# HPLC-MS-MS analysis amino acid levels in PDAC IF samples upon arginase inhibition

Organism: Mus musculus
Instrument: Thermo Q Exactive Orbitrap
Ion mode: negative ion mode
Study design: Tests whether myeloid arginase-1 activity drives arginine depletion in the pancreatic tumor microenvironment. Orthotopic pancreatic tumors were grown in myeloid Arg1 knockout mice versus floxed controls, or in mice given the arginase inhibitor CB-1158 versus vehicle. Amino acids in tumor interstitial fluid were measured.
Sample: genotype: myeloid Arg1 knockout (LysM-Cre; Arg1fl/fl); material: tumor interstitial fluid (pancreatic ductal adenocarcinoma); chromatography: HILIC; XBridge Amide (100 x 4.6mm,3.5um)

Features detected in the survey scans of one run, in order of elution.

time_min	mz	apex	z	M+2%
5.88	419.2211	9.9e4	1	29
5.88	460.2836	8.6e4	-	-
5.88	109.0408	6.9e4	-	-
5.88	132.9545	3.6e4	-	-
5.88	119.0393	2.3e4	-	-
5.88	286.9119	2.2e4	-	-
5.88	112.9993	1.7e4	-	-
5.90	311.2229	5.2e5	1	-
5.90	333.1194	2.6e5	1	-
5.90	259.0225	6.7e4	-	-
5.90	237.1131	4.9e4	-	-
5.90	241.1059	3.9e4	-	-
5.90	287.0020	3.8e4	-	-
5.90	125.0433	2.8e4	-	-
5.90	146.0459	2.5e4	-	-
5.90	156.0456	2.3e4	-	-
5.92	159.0300	1.1e5	-	-
5.92	127.0038	2.7e4	-	-
5.95	331.2493	7.0e4	-	-
5.95	124.9994	4.2e4	-	-
5.95	295.0529	3.9e4	-	-
5.95	197.1549	3.7e4	-	-
5.95	117.9287	2.9e4	-	-
5.95	192.0232	2.8e4	-	-
5.95	215.0927	2.5e4	-	-
5.95	210.1036	2.5e4	-	-
5.95	171.0277	2.3e4	-	-
5.97	200.1293	2.3e5	1	-
5.97	197.0223	2.2e5	-	-
5.97	293.0546	1.5e5	-	-
5.97	186.0561	1.1e5	-	-
5.97	263.0407	8.9e4	-	-
5.97	141.0114	6.8e4	-	-
5.97	211.0012	5.4e4	-	-
5.97	208.9762	5.4e4	-	-
5.97	156.9840	4.8e4	-	-
5.97	300.2004	4.7e4	-	-
5.97	208.9942	4.6e4	-	-
5.97	391.9778	4.5e4	-	-
5.97	176.0718	4.2e4	-	-
5.97	284.0555	4.2e4	-	-
5.97	187.0613	3.9e4	-	-
5.97	119.0306	3.1e4	-	-
5.97	320.1747	3.0e4	-	-
5.97	142.0147	2.8e4	-	-
5.97	344.2446	2.6e4	-	-
5.97	374.1461	2.5e4	-	-
5.97	301.2025	2.4e4	-	-
5.97	415.3072	1.8e4	-	-
6.00	480.3099	4.4e5	1	-
6.00	219.0146	2.1e5	-	-
6.00	339.0724	8.2e4	-	-
6.00	199.0193	7.3e4	-	-
6.00	221.0667	5.9e4	-	-
6.00	210.9896	5.9e4	-	-
6.00	359.2917	4.9e4	-	-
6.00	228.0514	4.0e4	-	-
6.00	147.0452	3.3e4	-	-
6.00	191.1078	3.0e4	-	-
6.00	327.2177	2.6e4	-	-
6.00	288.0361	2.4e4	-	-
6.00	233.0424	2.0e4	-	-
6.00	242.9696	1.9e4	-	-
6.02	165.0558	6.3e5	1	-
6.02	211.1340	2.8e5	1	-
6.02	161.0456	1.7e5	-	-
6.02	478.2944	1.1e5	-	-
6.02	147.0664	9.2e4	-	-
6.02	466.3306	8.1e4	-	-
6.02	169.0871	6.0e4	-	-
6.02	235.0344	4.5e4	-	-
6.02	177.1650	4.3e4	-	-
6.02	308.0999	4.0e4	-	-
6.02	149.0245	3.8e4	-	-
6.02	323.2230	2.8e4	-	-
6.02	434.2672	2.8e4	-	-
6.02	267.2329	1.6e4	-	-
6.05	476.2787	1.2e5	1	-
6.05	347.0260	1.1e5	-	-
6.05	298.1848	9.7e4	-	-
6.05	107.0503	6.1e4	-	-
6.05	299.2228	3.7e4	-	-
6.05	159.9924	2.4e4	-	-
6.05	193.0718	2.4e4	-	-
6.05	240.9717	2.3e4	-	-
6.05	274.0204	2.3e4	-	-
6.05	355.2496	2.0e4	-	-
6.05	100.0403	2.0e4	-	-
6.05	60.0045	1.7e4	-	-
6.05	267.0715	1.7e4	-	-
6.07	179.0352	6.1e5	1	-
6.07	157.0870	4.5e5	1	-
6.07	452.2788	2.3e5	1	-
6.07	108.9020	1.1e5	-	-
6.07	141.0223	7.6e4	-	-
6.07	141.0124	6.7e4	-	-
6.07	415.1404	4.6e4	-	-
6.07	383.0025	3.5e4	-	-
6.07	336.9712	2.6e4	-	-
6.07	235.9969	2.5e4	-	-
6.07	121.0140	2.3e4	-	-
6.07	119.0315	2.2e4	-	-
6.07	208.9038	1.9e4	-	-
6.09	198.1137	1.9e5	-	-
6.09	438.2996	9.7e4	-	-
6.09	257.0786	6.6e4	-	-
6.09	185.0821	6.4e4	-	-
6.09	295.0451	6.3e4	-	-
6.09	136.0405	5.4e4	-	-
6.09	391.2069	3.9e4	-	-
6.09	321.2074	3.8e4	-	-
6.09	199.0976	3.7e4	-	-
6.09	337.0044	3.5e4	-	-
6.09	339.0023	3.3e4	-	-
6.09	217.0118	3.1e4	-	-
6.09	212.9873	2.9e4	-	-
6.09	155.0716	2.1e4	-	-
6.12	405.2055	1.8e5	1	31
6.12	229.1445	1.8e5	-	-
6.12	389.2105	1.3e5	-	-
6.12	151.0514	8.9e4	-	-
6.12	228.1605	6.9e4	-	-
6.12	211.0724	5.4e4	-	-
6.12	167.8369	5.2e4	-	-
6.12	237.1246	5.1e4	-	-
6.12	185.0037	2.8e4	-	-
6.12	200.0026	2.5e4	-	-
6.12	433.1599	2.5e4	-	-
6.12	180.0880	2.3e4	-	-
6.12	140.0355	2.3e4	-	-
6.14	189.0042	3.8e5	-	-
6.14	151.0401	9.8e4	-	-
6.14	161.0093	9.0e4	-	-
6.14	169.8342	6.0e4	-	-
6.14	287.0885	3.9e4	-	-
6.14	435.1581	2.6e4	-	-
6.16	309.2072	3.2e5	1	-
6.16	181.0637	2.4e5	-	-
6.16	197.8081	1.6e5	-	-
6.16	195.8108	1.3e5	-	-
6.16	132.9002	8.6e4	-	-
6.16	150.0561	7.9e4	-	-
6.16	199.8050	7.0e4	-	-
6.16	160.8421	6.9e4	-	-
6.16	339.2179	5.5e4	-	-
6.16	345.1839	5.2e4	-	-
6.16	353.1107	5.2e4	-	-
6.16	270.9282	3.8e4	-	-
6.16	377.2700	3.6e4	-	-
6.16	361.2029	3.4e4	-	-
6.16	355.0801	3.3e4	-	-
6.19	111.0151	3.3e5	-	-
6.19	297.2072	2.0e5	1	-
6.19	135.8948	1.9e5	-	-
6.19	111.0512	1.9e5	-	-
6.19	393.2781	1.4e5	-	-
6.19	304.0787	1.2e5	-	-
6.19	111.1426	1.1e5	-	-
6.19	111.0133	7.1e4	-	-
6.19	389.1337	3.5e4	-	-
6.19	227.1290	2.8e4	-	-
6.21	111.0232	4.4e5	-	-
6.21	146.9967	2.5e5	-	-
6.21	208.9962	1.7e5	-	-
6.21	285.0364	1.7e5	-	-
6.21	110.9876	1.6e5	-	-
6.21	342.2289	1.1e5	-	-
6.21	111.0279	1.1e5	-	-
6.21	257.8192	8.1e4	-	-
6.21	186.1137	8.1e4	-	-
6.21	111.0055	7.6e4	-	-
6.21	255.8222	7.3e4	-	-
6.21	168.9787	7.0e4	-	-
6.21	422.1553	6.6e4	-	-
6.21	241.7578	6.4e4	-	-
6.21	424.1530	5.5e4	-	-
6.21	138.0197	5.3e4	-	-
6.21	184.9526	4.8e4	-	-
6.21	167.0350	4.8e4	-	-
6.21	154.8493	4.5e4	-	-
6.21	333.1842	4.4e4	-	-
6.21	173.0457	4.3e4	-	-
6.21	91.0554	4.2e4	-	-
6.21	152.8515	3.8e4	-	-
6.21	127.0514	3.1e4	-	-
6.24	112.0171	4.4e5	-	-
6.24	263.0594	3.9e5	-	-
6.24	285.2071	3.7e5	1	-
6.24	295.1916	2.8e5	1	-
6.24	192.9442	2.7e5	-	-
6.24	193.0231	2.6e5	-	-
6.24	190.9462	2.6e5	-	-
6.24	266.7406	1.6e5	-	-
6.24	111.2647	1.3e5	-	-
6.24	307.1915	7.9e4	-	-
6.24	272.0695	7.7e4	-	-
6.24	148.9936	7.5e4	-	-
6.24	371.2443	7.4e4	-	-
6.24	453.1685	7.3e4	-	-
6.24	259.7312	7.2e4	-	-
6.24	239.0774	7.0e4	-	-
6.24	388.2709	6.8e4	-	-
6.24	316.2133	6.5e4	-	-
6.24	375.1179	6.3e4	-	-
6.24	270.7378	6.1e4	-	-
6.24	331.1683	5.8e4	-	-
6.24	215.7816	5.6e4	-	-
6.24	162.8391	5.2e4	-	-
6.24	305.0880	4.9e4	-	-
6.24	138.8755	4.7e4	-	-
6.24	162.9199	4.0e4	-	-
6.24	367.1317	3.8e4	-	-
6.24	113.0357	3.7e4	-	-
6.24	178.8939	3.5e4	-	-
6.24	279.9463	3.3e4	-	-
6.24	105.9604	3.2e4	-	-
6.24	115.0594	3.2e4	-	-
6.24	180.0417	3.0e4	-	-
6.26	126.9050	4.4e5	-	-
6.26	316.0192	3.3e5	-	-
6.26	318.0172	3.1e5	-	-
6.26	178.8154	2.0e5	-	-
6.26	268.7393	1.9e5	-	-
6.26	110.7760	1.7e5	-	-
6.26	329.1371	1.2e5	-	-
6.26	319.0051	9.1e4	-	-
6.26	257.7336	9.1e4	-	-
6.26	173.1184	8.3e4	-	-
6.26	305.1430	7.6e4	-	-
6.26	213.7839	7.6e4	-	-
6.26	451.1706	6.9e4	-	-
6.26	211.8271	6.7e4	-	-
6.26	275.0550	5.9e4	-	-
6.26	285.1108	5.7e4	-	-
6.26	171.8478	5.6e4	-	-
6.26	407.2213	5.3e4	-	-
6.26	303.6811	4.4e4	-	-
6.26	211.7862	4.3e4	-	-
6.26	288.0639	3.9e4	-	-
6.26	261.7291	3.8e4	-	-
6.26	160.9220	3.7e4	-	-
6.26	226.7609	2.7e4	-	-
6.29	136.8917	5.5e5	-	-
6.29	178.8442	2.8e5	-	-
6.29	165.0194	2.6e5	1	-
6.29	180.8422	2.6e5	-	-
6.29	169.8497	1.9e5	-	-
6.29	222.7649	1.5e5	-	-
6.29	311.1865	1.5e5	-	-
6.29	167.8516	1.4e5	-	-
6.29	224.7628	1.2e5	-	-
6.29	176.8175	1.2e5	-	-
6.29	174.0561	1.1e5	-	-
6.29	213.8259	1.0e5	-	-
6.29	130.0662	8.5e4	-	-
6.29	180.8131	7.9e4	-	-
6.29	264.7422	7.2e4	-	-
6.29	215.8247	7.2e4	-	-
6.29	255.9649	6.8e4	-	-
6.29	253.9670	6.7e4	-	-
6.29	137.8920	6.0e4	-	-
6.29	220.7669	6.0e4	-	-
6.29	218.9517	6.0e4	-	-
6.29	228.9539	5.8e4	-	-
6.29	303.1274	5.8e4	-	-
6.29	353.0975	5.5e4	-	-
6.29	176.9049	4.7e4	-	-
6.29	112.9224	4.3e4	-	-
6.29	140.9866	4.0e4	-	-
6.29	285.9569	3.6e4	-	-
6.29	179.8444	3.4e4	-	-
6.29	286.0661	3.4e4	-	-
6.29	313.2021	3.3e4	-	-
6.29	281.9444	2.9e4	-	-
6.31	467.3017	7.3e5	1	-
6.31	283.1916	7.1e5	1	-
6.31	449.1548	2.8e5	1	101
6.31	284.0326	2.2e5	-	-
6.31	282.0347	1.9e5	-	-
6.31	140.9194	1.5e5	-	-
6.31	142.9173	1.4e5	-	-
6.31	203.1290	1.4e5	-	-
6.31	269.9619	1.3e5	-	-
6.31	266.1609	1.2e5	-	-
6.31	443.2573	1.2e5	-	-
6.31	271.9597	1.2e5	-	-
6.31	153.8687	1.1e5	-	-
6.31	363.1183	1.0e5	-	-
6.31	487.1481	9.4e4	-	-
6.31	319.1683	9.2e4	-	-
6.31	273.1707	8.2e4	-	-
6.31	155.8658	7.6e4	-	-
6.31	216.9537	7.1e4	-	-
6.31	218.0823	6.1e4	-	-
6.31	303.2184	5.5e4	-	-
6.31	226.9562	5.2e4	-	-
6.31	174.9069	5.2e4	-	-
6.31	168.0667	4.9e4	-	-
6.31	309.1475	4.6e4	-	-
6.31	181.0870	4.4e4	-	-
6.31	138.0562	4.2e4	-	-
6.31	242.1166	3.8e4	-	-
6.31	277.2173	2.9e4	-	-
6.33	405.2055	2.4e5	-	-
6.33	216.1096	1.2e5	-	-
6.33	128.0177	9.8e4	-	-
6.33	238.0850	8.4e4	-	-
6.33	96.9696	7.8e4	-	-
6.33	60.0198	4.1e4	-	-
6.33	120.0167	3.9e4	-	-
6.36	166.0511	6.2e5	1	-
6.36	369.2287	6.1e5	-	-
6.36	119.0171	5.6e5	-	-
6.36	281.1759	2.6e5	-	-
6.36	193.0507	1.7e5	-	-
6.36	271.1914	1.4e5	-	-
6.36	293.1758	1.3e5	-	-
6.36	121.0660	7.4e4	-	-
6.36	254.8820	6.2e4	-	-
6.36	138.9876	4.6e4	-	-
6.36	225.0767	3.3e4	-	-
6.36	199.0977	2.2e4	-	-
6.38	179.0383	5.3e5	-	-
6.38	269.1756	1.3e5	-	-
6.38	192.0667	1.3e5	-	-
6.38	245.0931	9.1e4	-	-
6.38	309.1015	8.7e4	-	-
6.38	157.0506	8.2e4	-	-
6.38	156.9843	6.6e4	-	-
6.38	249.1860	6.4e4	-	-
6.38	171.0664	5.8e4	-	-
6.38	313.1197	3.6e4	-	-
6.38	112.9993	3.3e4	-	-
6.38	141.0921	3.2e4	-	-
6.38	184.0617	3.1e4	-	-
6.38	155.0716	2.4e4	-	-
6.38	121.0139	2.0e4	-	-
6.41	287.0884	5.2e5	1	-
6.41	100.0039	2.3e5	-	-
6.41	347.0261	9.6e4	-	-
6.41	174.0409	9.3e4	-	-
6.41	290.0630	8.5e4	-	-
6.41	141.0113	8.2e4	-	-
6.41	383.0027	5.5e4	-	-
6.41	210.0175	5.0e4	-	-
6.41	235.0345	4.4e4	-	-
6.41	274.0205	4.2e4	-	-
6.41	119.0502	4.2e4	-	-
6.41	171.0276	3.3e4	-	-
6.41	126.0197	2.8e4	-	-
6.43	163.0402	6.0e5	1	-
6.43	99.0087	4.1e5	-	-
6.43	135.9711	2.1e5	-	-
6.43	114.0197	1.4e5	-	-
6.43	337.0699	1.3e5	-	-
6.43	323.0888	1.2e5	-	-
6.43	183.0067	1.1e5	-	-
6.43	361.1144	7.5e4	-	-
6.43	253.1447	7.0e4	-	-
6.43	156.9849	6.4e4	-	-
6.43	299.0067	6.4e4	-	-
6.43	267.1598	4.9e4	-	-
6.43	146.9856	3.5e4	-	-
6.43	242.0073	3.2e4	-	-
6.43	257.0417	3.1e4	-	-
6.43	166.9839	2.7e4	-	-
6.43	209.0022	2.6e4	-	-
6.45	250.9817	7.9e4	-	-
6.45	198.0539	5.6e4	-	-
6.45	324.0853	4.1e4	-	-
6.45	339.0664	4.1e4	-	-
6.45	417.1196	3.8e4	-	-
6.48	83.0254	6.5e5	-	-
6.48	72.9932	4.1e5	-	-
6.48	208.0019	2.9e5	-	-
6.48	315.0835	1.8e5	-	-
6.48	209.9988	9.5e4	-	-
6.48	323.0448	9.4e4	-	-
6.48	184.0979	8.6e4	-	-
6.48	225.0284	8.1e4	-	-
6.48	161.0820	6.2e4	-	-
6.48	180.0339	5.7e4	-	-
6.48	103.0036	5.4e4	-	-
6.48	277.0199	4.7e4	-	-
6.48	169.0275	4.1e4	-	-
6.48	129.0305	3.9e4	-	-
6.48	162.0773	3.2e4	-	-
6.48	119.0392	2.8e4	-	-
6.50	149.0279	6.6e5	-	-
6.50	407.2809	4.2e5	1	-
6.50	208.9348	3.1e5	-	-
6.50	173.0047	2.9e5	-	-
6.50	172.9581	2.6e5	-	-
6.50	154.0446	1.9e5	-	-
6.50	305.0879	1.5e5	-	-
6.50	143.0715	1.5e5	-	-
6.50	210.9316	1.4e5	-	-
6.50	309.1708	1.3e5	-	-
6.50	175.0014	1.1e5	-	-
6.50	220.0650	9.6e4	-	-
